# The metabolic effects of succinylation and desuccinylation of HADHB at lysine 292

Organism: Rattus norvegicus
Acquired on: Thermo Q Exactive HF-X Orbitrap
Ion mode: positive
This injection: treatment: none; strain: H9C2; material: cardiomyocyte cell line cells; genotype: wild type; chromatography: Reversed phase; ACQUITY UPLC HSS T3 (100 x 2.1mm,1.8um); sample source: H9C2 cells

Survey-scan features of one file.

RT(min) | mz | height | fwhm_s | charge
0.24 | 83.0610 | 7.5e7 | 11 | -
0.29 | 88.0763 | 2.2e7 | 23 | -
0.38 | 84.0812 | 1.2e7 | 22 | -
0.49 | 84.0812 | 1.3e7 | 5 | -
0.58 | 88.0763 | 2.0e7 | 8 | -
0.60 | 89.1080 | 3.2e7 | 6 | 1
0.60 | 229.0994 | 1.9e7 | 4 | 3
0.60 | 132.0770 | 1.7e7 | 5 | -
0.61 | 200.7655 | 1.2e7 | 5 | 3
0.62 | 129.1387 | 5.4e7 | 7 | 1
0.62 | 112.1126 | 4.1e7 | 7 | 1
0.62 | 205.4384 | 1.1e7 | 5 | -
0.64 | 84.0813 | 3.0e7 | 9 | 1
0.66 | 268.9977 | 1.2e9 | 4 | 1
0.66 | 351.0009 | 4.2e8 | 4 | 1
0.66 | 433.0033 | 3.9e8 | 4 | 1
0.66 | 515.0081 | 3.4e8 | 4 | 1
0.66 | 597.0140 | 2.1e8 | 3 | 1
0.66 | 679.0121 | 1.6e8 | 4 | 1
0.66 | 761.0186 | 1.0e8 | 4 | -
0.66 | 147.1130 | 9.4e7 | 6 | 1
0.66 | 843.0175 | 7.7e7 | 4 | -
0.66 | 925.0159 | 3.6e7 | 3 | 1
0.66 | 366.9757 | 3.3e7 | 4 | -
0.66 | 130.0864 | 3.0e7 | 6 | 1
0.66 | 530.9843 | 2.9e7 | 3 | -
0.66 | 448.9804 | 2.8e7 | 3 | -
0.66 | 638.0123 | 2.4e7 | 2 | -
0.66 | 133.0974 | 2.3e7 | 6 | -
0.66 | 355.0811 | 1.7e7 | 3 | -
0.66 | 156.0767 | 1.7e7 | 7 | -
0.66 | 612.9863 | 1.6e7 | 3 | -
0.66 | 802.0227 | 1.6e7 | 3 | -
0.66 | 168.1467 | 1.5e7 | 5 | -
0.66 | 601.0909 | 1.4e7 | 4 | 1
0.66 | 556.0103 | 1.3e7 | 3 | -
0.66 | 177.0612 | 1.3e7 | 4 | -
0.66 | 519.0911 | 1.2e7 | 4 | -
0.66 | 694.9863 | 1.1e7 | 3 | -
0.66 | 884.0283 | 1.1e7 | 3 | -
0.67 | 104.9929 | 9.0e8 | 5 | 1
0.67 | 186.9960 | 8.4e8 | 4 | 1
0.67 | 284.9712 | 7.0e7 | 4 | 1
0.67 | 202.9699 | 4.1e7 | 4 | -
0.67 | 301.1417 | 3.3e7 | 7 | 1
0.67 | 191.0762 | 3.0e7 | 4 | -
0.67 | 146.0187 | 2.7e7 | 5 | -
0.67 | 96.0425 | 2.2e7 | 11 | -
0.67 | 169.0951 | 2.1e7 | 5 | -
0.67 | 227.1260 | 1.7e7 | 8 | -
0.67 | 120.9663 | 1.3e7 | 5 | -
0.68 | 146.1656 | 1.7e8 | 7 | 1
0.68 | 492.9403 | 5.7e7 | 4 | -
0.68 | 217.0478 | 1.2e7 | 7 | 1
0.69 | 142.9483 | 4.1e8 | 4 | -
0.69 | 164.9296 | 4.0e8 | 4 | -
0.69 | 246.9333 | 1.1e8 | 4 | -
0.69 | 262.9062 | 9.5e7 | 2 | -
0.69 | 203.2232 | 2.6e7 | 2 | -
0.69 | 224.9517 | 1.8e7 | 2 | -
0.69 | 158.9220 | 1.3e7 | 3 | -
0.69 | 183.9751 | 1.3e7 | 2 | -
0.71 | 244.9538 | 7.4e7 | 3 | -
0.71 | 222.8890 | 7.2e7 | 2 | -
0.71 | 180.9039 | 2.7e7 | 6 | -
0.71 | 282.9091 | 2.1e7 | 2 | -
0.71 | 224.8854 | 2.0e7 | 3 | -
0.71 | 246.9514 | 2.0e7 | 2 | -
0.71 | 200.9066 | 1.7e7 | 3 | -
0.71 | 244.8716 | 1.7e7 | 2 | -
0.71 | 302.8291 | 1.5e7 | 2 | -
0.72 | 280.8465 | 5.5e7 | 3 | -
0.72 | 280.8646 | 3.3e7 | 15 | -
0.72 | 258.8647 | 3.0e7 | 5 | -
0.72 | 456.7170 | 2.0e7 | 4 | -
0.72 | 398.7587 | 2.0e7 | 2 | -
0.72 | 178.9453 | 1.5e7 | 14 | -
0.72 | 156.9637 | 1.4e7 | 14 | -
0.72 | 316.8222 | 1.4e7 | 4 | -
0.72 | 318.8206 | 1.3e7 | 4 | -
0.72 | 516.6759 | 1.1e7 | 4 | -
0.73 | 82.9455 | 1.5e8 | 10 | -
0.73 | 394.7860 | 1.3e7 | 14 | -
0.73 | 142.9006 | 1.2e7 | 5 | -
0.73 | 572.6413 | 1.2e7 | 4 | -
0.74 | 80.9485 | 3.7e8 | 4 | -
0.74 | 256.8202 | 1.1e8 | 4 | -
0.74 | 138.9068 | 9.8e7 | 5 | -
0.74 | 254.8235 | 9.3e7 | 4 | -
0.74 | 196.8655 | 9.1e7 | 4 | -
0.74 | 198.8628 | 8.5e7 | 4 | -
0.74 | 96.9224 | 7.9e7 | 13 | -
0.74 | 140.9035 | 6.7e7 | 5 | -
0.74 | 314.7801 | 6.7e7 | 4 | -
0.74 | 258.8175 | 6.1e7 | 4 | -
0.74 | 372.7370 | 4.6e7 | 4 | -
0.74 | 312.7813 | 4.0e7 | 4 | -
0.74 | 316.7772 | 4.0e7 | 4 | -
0.74 | 374.7343 | 3.9e7 | 4 | -
0.74 | 430.6962 | 3.5e7 | 4 | -
0.74 | 432.6942 | 3.4e7 | 4 | -
0.74 | 272.7957 | 3.3e7 | 4 | -
0.74 | 200.8589 | 2.8e7 | 4 | -
0.74 | 98.9194 | 2.8e7 | 13 | -
0.74 | 370.7403 | 2.4e7 | 4 | -
0.74 | 490.6517 | 2.3e7 | 4 | -
0.74 | 270.7971 | 2.2e7 | 4 | -
0.74 | 330.7537 | 2.2e7 | 4 | -
0.74 | 214.8363 | 2.0e7 | 4 | -
0.74 | 488.6565 | 2.0e7 | 3 | -
0.74 | 434.6915 | 1.9e7 | 4 | -
0.74 | 212.8397 | 1.9e7 | 4 | -
0.74 | 388.7102 | 1.8e7 | 4 | -
0.74 | 274.7922 | 1.8e7 | 4 | -
0.74 | 428.6979 | 1.8e7 | 3 | -
0.74 | 376.7321 | 1.8e7 | 4 | -
0.74 | 446.6719 | 1.6e7 | 4 | -
0.74 | 390.7087 | 1.6e7 | 4 | -
0.74 | 332.7516 | 1.5e7 | 4 | -
0.74 | 548.6124 | 1.5e7 | 3 | -
0.74 | 396.7853 | 1.4e7 | 14 | -
0.74 | 112.8959 | 1.4e7 | 4 | -
0.74 | 448.6698 | 1.4e7 | 4 | -
0.74 | 318.7750 | 1.4e7 | 4 | -
0.74 | 492.6474 | 1.3e7 | 3 | -
0.74 | 260.8157 | 1.2e7 | 4 | -
0.74 | 546.6136 | 1.2e7 | 3 | -
0.74 | 328.7562 | 1.2e7 | 4 | -
0.74 | 506.6251 | 1.2e7 | 4 | -
0.74 | 606.5697 | 1.2e7 | 3 | -
0.76 | 283.0701 | 1.3e8 | 4 | 1
0.76 | 277.0627 | 3.6e7 | 4 | 1
0.76 | 341.0286 | 2.1e7 | 6 | -
0.76 | 398.9878 | 1.7e7 | 4 | -
0.76 | 299.0434 | 1.6e7 | 4 | -
0.76 | 456.9448 | 1.2e7 | 4 | -
0.77 | 104.1075 | 7.2e8 | 4 | 1
0.77 | 261.0874 | 4.9e8 | 4 | 1
0.77 | 203.0523 | 1.3e8 | 4 | -
0.77 | 219.0265 | 2.0e7 | 4 | -
0.77 | 400.9846 | 1.1e7 | 4 | -
0.78 | 132.0772 | 1.3e8 | 4 | -
0.78 | 154.0587 | 1.1e8 | 3 | 1
0.78 | 137.0712 | 4.3e7 | 4 | -
0.78 | 136.0485 | 4.0e7 | 4 | -
0.78 | 138.0523 | 3.9e7 | 4 | -
0.78 | 406.1319 | 2.5e7 | 4 | -
0.78 | 192.0239 | 1.6e7 | 7 | -
0.78 | 170.0327 | 1.4e7 | 3 | -
0.78 | 176.0411 | 1.4e7 | 4 | -
0.79 | 136.0620 | 1.1e8 | 3 | 1
0.79 | 268.1050 | 5.6e7 | 3 | 1
0.79 | 160.0344 | 3.0e7 | 5 | -
0.79 | 217.0685 | 2.5e7 | 4 | -
0.79 | 132.9871 | 2.2e7 | 4 | -
0.79 | 231.9720 | 1.8e7 | 3 | -
0.79 | 114.0665 | 1.6e7 | 3 | -
0.79 | 306.0796 | 1.5e7 | 3 | -
0.79 | 290.0862 | 1.5e7 | 3 | -
0.79 | 265.1119 | 1.1e7 | 3 | -
0.81 | 174.0142 | 7.4e7 | 4 | 1
0.81 | 162.0505 | 3.9e7 | 4 | 1
0.81 | 256.0177 | 1.3e7 | 3 | -
0.81 | 226.0453 | 1.1e7 | 3 | -
0.82 | 220.9090 | 6.9e7 | 16 | -
0.82 | 162.9511 | 5.7e7 | 11 | -
0.82 | 222.9068 | 4.8e7 | 15 | -
0.82 | 132.1021 | 4.1e7 | 5 | -
0.82 | 176.0662 | 3.4e7 | 4 | -
0.82 | 260.9288 | 1.6e7 | 6 | -
0.82 | 236.8841 | 1.5e7 | 13 | -
0.82 | 202.9699 | 1.3e7 | 4 | -
0.83 | 104.9928 | 4.9e8 | 7 | 1
0.83 | 135.0034 | 2.5e8 | 5 | 1
0.83 | 186.9960 | 1.7e8 | 5 | 1
0.83 | 244.9538 | 1.1e8 | 7 | 1
0.83 | 268.9979 | 6.8e7 | 4 | 1
0.83 | 146.0186 | 2.7e7 | 6 | -
0.83 | 302.9125 | 2.6e7 | 10 | -
0.83 | 299.0102 | 2.5e7 | 4 | 1
0.83 | 217.0067 | 2.3e7 | 4 | -
0.83 | 274.9646 | 2.2e7 | 4 | -
0.83 | 164.9474 | 1.9e7 | 11 | -
0.83 | 304.9104 | 1.6e7 | 10 | -
0.83 | 192.9614 | 1.6e7 | 5 | -
0.83 | 360.8724 | 1.4e7 | 10 | -
0.83 | 120.9663 | 1.3e7 | 6 | -
0.83 | 362.8688 | 1.3e7 | 10 | -
0.83 | 150.9772 | 1.3e7 | 5 | -
0.83 | 420.8306 | 1.2e7 | 10 | -
0.83 | 384.9167 | 1.2e7 | 5 | -
0.85 | 121.9745 | 1.8e7 | 14 | -
0.85 | 418.8285 | 1.1e7 | 10 | -
0.87 | 338.8251 | 1.9e7 | 14 | -
0.88 | 80.9486 | 2.4e8 | 6 | -
0.89 | 278.8688 | 3.4e7 | 14 | -
0.89 | 336.8257 | 1.6e7 | 14 | -
0.90 | 158.1655 | 1.7e7 | 7 | -
0.94 | 326.9575 | 1.6e7 | 3 | -
0.95 | 268.9979 | 1.4e8 | 2 | 1
0.95 | 164.0294 | 3.0e7 | 5 | -
0.95 | 160.0344 | 2.8e7 | 3 | -
0.95 | 351.0031 | 2.7e7 | 2 | -
0.95 | 433.0042 | 1.7e7 | 2 | -
0.95 | 169.9862 | 1.5e7 | 16 | -
0.95 | 302.1150 | 1.5e7 | 5 | -
0.95 | 280.0926 | 1.1e7 | 4 | -
0.97 | 261.0874 | 8.6e8 | 4 | 1
0.97 | 146.1655 | 6.4e8 | 4 | 1
0.97 | 203.0523 | 1.3e8 | 5 | 1
0.97 | 154.0587 | 1.0e8 | 3 | -
0.97 | 343.1442 | 9.3e7 | 3 | 2
0.97 | 185.1148 | 9.1e7 | 14 | 1
0.97 | 205.4384 | 6.1e7 | 2 | 3
0.97 | 84.0812 | 5.4e7 | 3 | 1
0.97 | 277.0624 | 4.5e7 | 4 | 1
0.97 | 136.0484 | 4.4e7 | 3 | -
0.97 | 206.0548 | 4.2e7 | 7 | -
0.97 | 148.0038 | 3.7e7 | 5 | -
0.97 | 169.0586 | 3.6e7 | 4 | -
0.97 | 110.0205 | 3.4e7 | 3 | -
0.97 | 406.1318 | 3.0e7 | 4 | 1
0.97 | 197.0005 | 2.3e7 | 3 | -
0.97 | 89.1080 | 2.3e7 | 4 | -
0.97 | 307.6522 | 2.2e7 | 3 | 2
0.97 | 156.0767 | 2.0e7 | 3 | -
0.97 | 98.5126 | 1.8e7 | 3 | -
0.97 | 104.0710 | 1.7e7 | 4 | -
0.97 | 168.1467 | 1.6e7 | 5 | -
0.97 | 215.2230 | 1.5e7 | 4 | -
0.97 | 200.1759 | 1.5e7 | 6 | -
0.97 | 176.0400 | 1.5e7 | 4 | -
0.97 | 111.0207 | 1.3e7 | 3 | -
0.97 | 154.9900 | 1.3e7 | 3 | -
0.97 | 399.1460 | 1.2e7 | 3 | -
0.97 | 300.6460 | 1.2e7 | 3 | -
0.97 | 263.1465 | 1.2e7 | 3 | -
0.97 | 89.5072 | 1.1e7 | 3 | -
0.98 | 132.0772 | 1.1e9 | 3 | 1
0.98 | 239.1054 | 7.6e8 | 3 | 1
0.98 | 116.0709 | 6.7e8 | 5 | 1
0.98 | 129.1387 | 2.0e8 | 4 | 1
0.98 | 120.0658 | 1.9e8 | 3 | 1
0.98 | 148.0605 | 1.4e8 | 2 | -
0.98 | 112.1126 | 1.3e8 | 4 | 1
0.98 | 90.0555 | 1.2e8 | 3 | 1
0.98 | 114.0665 | 1.2e8 | 3 | 1
0.98 | 229.0993 | 1.1e8 | 3 | 3
0.98 | 147.0765 | 6.0e7 | 3 | -
0.98 | 130.0501 | 5.8e7 | 3 | -
0.98 | 133.0595 | 4.8e7 | 3 | -
0.98 | 184.0729 | 4.6e7 | 4 | -
0.98 | 200.7655 | 4.1e7 | 2 | 3
0.98 | 203.2232 | 3.2e7 | 4 | -
0.98 | 84.0448 | 2.7e7 | 3 | -
0.98 | 102.1154 | 1.5e7 | 2 | -
0.98 | 106.0500 | 1.4e7 | 3 | -
0.98 | 403.0296 | 1.4e7 | 4 | -
0.98 | 147.1130 | 1.3e7 | 5 | -
0.98 | 240.4485 | 1.2e7 | 3 | -
0.98 | 126.0219 | 1.2e7 | 4 | -
0.98 | 176.1028 | 1.2e7 | 2 | -
0.98 | 133.0738 | 1.1e7 | 2 | -
0.99 | 265.1118 | 6.8e7 | 4 | 1
1.00 | 83.0610 | 4.2e7 | 5 | 1
1.00 | 140.0109 | 2.0e7 | 5 | -
1.02 | 98.9845 | 1.7e8 | 9 | -
1.04 | 113.0003 | 4.4e7 | 8 | -
1.05 | 163.1332 | 2.5e7 | 10 | -
1.05 | 88.0763 | 2.4e7 | 10 | 1
1.07 | 163.0392 | 2.3e7 | 10 | -
1.07 | 204.1235 | 2.2e7 | 4 | 1
1.08 | 266.0743 | 2.2e7 | 6 | 1
1.08 | 130.0865 | 1.6e7 | 6 | -
1.09 | 118.0866 | 4.0e8 | 5 | 1
1.10 | 217.0685 | 1.2e8 | 5 | 1
1.10 | 103.0393 | 5.1e7 | 7 | 1
1.10 | 162.0760 | 1.8e7 | 5 | -
1.10 | 89.0240 | 1.3e7 | 7 | -
1.12 | 262.9062 | 1.8e7 | 8 | -
1.12 | 175.0589 | 1.2e7 | 4 | -
1.13 | 265.1121 | 4.7e7 | 3 | -
1.13 | 205.4383 | 2.0e7 | 3 | 3
1.14 | 150.0585 | 7.0e8 | 4 | 1
1.14 | 153.0771 | 6.1e8 | 4 | 1
1.14 | 133.0316 | 1.2e8 | 4 | -
1.14 | 112.0509 | 8.5e7 | 4 | -
1.14 | 244.0919 | 5.3e7 | 4 | -
1.14 | 171.1496 | 3.6e7 | 4 | -
1.14 | 107.0721 | 2.7e7 | 4 | -
1.14 | 104.0534 | 2.3e7 | 4 | -
1.14 | 112.1127 | 1.6e7 | 5 | -
1.14 | 219.0406 | 1.3e7 | 4 | -
1.15 | 136.0621 | 4.2e9 | 4 | 1
1.15 | 182.0812 | 2.0e9 | 4 | 1
1.15 | 165.0548 | 3.3e8 | 4 | 1
1.15 | 308.0903 | 2.5e8 | 4 | 1
1.15 | 123.0444 | 1.6e8 | 4 | 1
1.15 | 119.0491 | 8.4e7 | 4 | -
1.15 | 137.0591 | 7.8e7 | 4 | -
1.15 | 147.0441 | 7.5e7 | 4 | -
1.15 | 330.0735 | 6.8e7 | 4 | 1
1.15 | 91.0546 | 6.2e7 | 4 | -
1.15 | 204.0627 | 5.7e7 | 5 | 1
1.15 | 95.0494 | 5.0e7 | 4 | -
1.15 | 307.0824 | 4.3e7 | 4 | 2
1.15 | 664.1154 | 4.0e7 | 4 | 1
1.15 | 124.0395 | 3.8e7 | 4 | -
1.15 | 613.1597 | 3.2e7 | 4 | 1
1.15 | 219.1344 | 2.9e7 | 3 | -
1.15 | 148.0424 | 2.4e7 | 4 | -
1.15 | 152.0316 | 2.4e7 | 4 | -
1.15 | 198.0870 | 2.3e7 | 4 | -
1.15 | 121.0651 | 2.0e7 | 4 | -
1.15 | 168.0656 | 2.0e7 | 4 | -
1.15 | 260.1605 | 1.6e7 | 3 | -
1.15 | 119.0352 | 1.3e7 | 4 | -
1.17 | 132.1017 | 7.2e9 | 8 | 1
1.17 | 86.0970 | 2.1e9 | 7 | 1
1.17 | 87.1004 | 1.3e8 | 7 | -
1.17 | 130.0501 | 7.4e7 | 8 | 1
1.17 | 267.0594 | 5.3e7 | 6 | 1
1.17 | 208.0634 | 4.9e7 | 6 | -
1.17 | 133.0991 | 2.9e7 | 8 | -
1.17 | 203.2233 | 2.1e7 | 9 | -
1.17 | 174.0388 | 2.0e7 | 4 | -
1.17 | 233.1502 | 1.6e7 | 4 | -
1.17 | 261.1441 | 1.3e7 | 7 | -
1.18 | 153.0344 | 4.2e8 | 6 | 1
1.18 | 170.0612 | 3.1e8 | 6 | 1
1.18 | 97.0453 | 1.9e7 | 5 | -
1.18 | 80.0500 | 1.3e7 | 49 | -
1.20 | 139.1459 | 1.6e9 | 6 | 1
1.20 | 132.0903 | 5.1e7 | 8 | -
1.22 | 93.1408 | 4.6e8 | 6 | 1
1.22 | 154.0839 | 3.0e7 | 7 | -
1.22 | 138.1395 | 2.7e7 | 6 | -
1.22 | 132.1172 | 2.3e7 | 6 | -
1.22 | 142.9482 | 2.2e7 | 8 | -
1.22 | 156.1385 | 1.4e7 | 13 | -
1.23 | 176.0658 | 1.4e7 | 7 | -
1.24 | 137.0460 | 1.4e8 | 10 | 1
1.24 | 306.0798 | 6.4e7 | 10 | -
1.24 | 269.0880 | 4.5e7 | 10 | 1
1.24 | 291.0706 | 3.6e7 | 9 | 1
1.25 | 83.0610 | 4.6e7 | 4 | -
1.27 | 294.1553 | 2.1e7 | 12 | -
1.29 | 307.0824 | 5.7e7 | 5 | 2
1.29 | 218.1384 | 2.9e7 | 14 | -
1.29 | 613.1586 | 1.4e7 | 4 | 1
1.29 | 276.1444 | 1.3e7 | 10 | -
1.32 | 182.0811 | 3.4e8 | 4 | 1
1.32 | 136.0754 | 6.8e7 | 4 | -
1.32 | 165.0547 | 6.0e7 | 4 | -
1.32 | 123.0446 | 3.3e7 | 3 | -
1.32 | 203.1392 | 2.3e7 | 11 | 1
1.32 | 147.0440 | 1.5e7 | 3 | -
1.32 | 119.0491 | 1.4e7 | 3 | -
1.33 | 86.0969 | 5.4e8 | 4 | -
1.33 | 284.0981 | 3.2e8 | 9 | 1
1.33 | 152.0565 | 2.8e8 | 9 | 1
1.33 | 113.0351 | 3.3e7 | 5 | -
1.33 | 362.0859 | 3.2e7 | 6 | 1
1.33 | 245.0770 | 1.1e7 | 3 | -
1.34 | 217.1542 | 1.5e7 | 11 | 1
1.37 | 123.0554 | 5.5e8 | 5 | 1
1.37 | 176.0376 | 2.9e8 | 8 | 1
1.37 | 98.9845 | 6.0e7 | 16 | -
1.37 | 84.0448 | 1.4e7 | 20 | -
1.37 | 226.1227 | 1.3e7 | 6 | -
1.37 | 203.0817 | 1.2e7 | 7 | 1
1.38 | 221.0923 | 2.7e7 | 7 | 1
1.38 | 189.1234 | 1.9e7 | 7 | -
1.42 | 149.0231 | 3.0e7 | 165 | -
1.44 | 83.0610 | 6.6e7 | 18 | -
1.45 | 173.0783 | 2.1e7 | 7 | -
1.49 | 367.1496 | 4.0e7 | 9 | 1
1.49 | 346.0903 | 1.9e7 | 7 | -
1.53 | 268.1042 | 5.4e9 | 10 | 1
1.53 | 136.0620 | 9.6e8 | 9 | 1
1.53 | 219.1342 | 2.4e7 | 11 | 1
1.53 | 119.0353 | 1.7e7 | 9 | -
1.53 | 137.0591 | 1.7e7 | 10 | -
1.53 | 506.2038 | 1.2e7 | 11 | 1
1.54 | 290.0856 | 4.0e7 | 13 | 1
1.54 | 155.9741 | 1.2e7 | 56 | -
1.55 | 233.1500 | 1.6e7 | 25 | -
1.62 | 83.0610 | 7.0e7 | 4 | -
1.63 | 260.1603 | 2.0e7 | 12 | -
1.68 | 197.0005 | 3.9e7 | 96 | -
1.73 | 252.1097 | 2.8e7 | 8 | 1
1.73 | 164.0735 | 1.1e7 | 14 | -
1.75 | 166.0989 | 3.6e7 | 7 | -
1.75 | 120.0887 | 1.7e7 | 6 | -
1.76 | 118.0653 | 4.5e7 | 11 | 1
1.76 | 91.0546 | 3.1e7 | 10 | 1
1.76 | 203.1394 | 2.2e7 | 15 | -
1.76 | 203.2233 | 1.7e7 | 52 | -
1.78 | 166.0863 | 4.8e9 | 10 | 1
1.78 | 120.0807 | 2.3e9 | 10 | 1
